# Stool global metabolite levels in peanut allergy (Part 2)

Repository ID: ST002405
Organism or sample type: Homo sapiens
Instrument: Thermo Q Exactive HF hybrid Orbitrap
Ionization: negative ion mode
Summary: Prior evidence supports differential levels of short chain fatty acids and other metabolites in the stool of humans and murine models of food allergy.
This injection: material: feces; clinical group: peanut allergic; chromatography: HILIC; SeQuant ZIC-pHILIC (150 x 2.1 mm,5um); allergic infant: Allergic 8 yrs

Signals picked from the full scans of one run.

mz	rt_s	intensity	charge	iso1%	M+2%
143.0341	3	5.9e4	-	-	-
89.0086	5	2.8e5	-	-	-
209.0660	5	1.4e5	-	-	-
151.0602	5	5.1e4	-	-	-
191.0553	5	5.0e4	-	-	-
207.0502	6	2.0e5	-	-	-
75.0076	6	2.0e5	-	-	-
76.9868	6	1.3e5	-	-	-
225.0608	6	7.5e4	-	-	-
165.0759	6	7.4e4	-	-	-
163.0605	8	2.6e5	-	-	-
131.0341	8	2.4e5	-	-	-
127.0391	8	2.3e5	-	-	-
171.1383	8	2.3e5	1	9	-
71.0127	8	2.2e5	-	-	-
108.0446	8	2.1e5	-	-	-
80.0106	8	2.0e5	-	-	-
142.0502	8	2.0e5	-	-	-
122.0239	8	2.0e5	-	-	-
151.0392	8	1.9e5	-	-	-
176.0345	8	1.9e5	1	14	-
165.0400	8	1.8e5	-	-	-
112.0395	8	1.8e5	-	-	-
80.9639	8	1.7e5	-	-	-
154.0500	8	1.7e5	-	-	-
159.0655	8	1.6e5	-	-	-
112.0507	8	1.6e5	-	-	-
138.0553	8	1.6e5	-	-	-
129.0912	8	1.6e5	-	-	-
135.0655	8	1.5e5	-	-	-
117.0183	8	1.5e5	-	-	-
124.0005	8	1.4e5	-	-	-
98.9658	8	1.4e5	-	-	-
181.0711	8	1.2e5	-	-	-
126.0552	8	1.2e5	-	-	-
84.9896	8	1.2e5	-	-	-
83.0126	8	1.2e5	-	-	-
184.0606	8	1.2e5	-	-	-
165.0660	8	1.2e5	-	-	-
110.0238	8	1.1e5	-	-	-
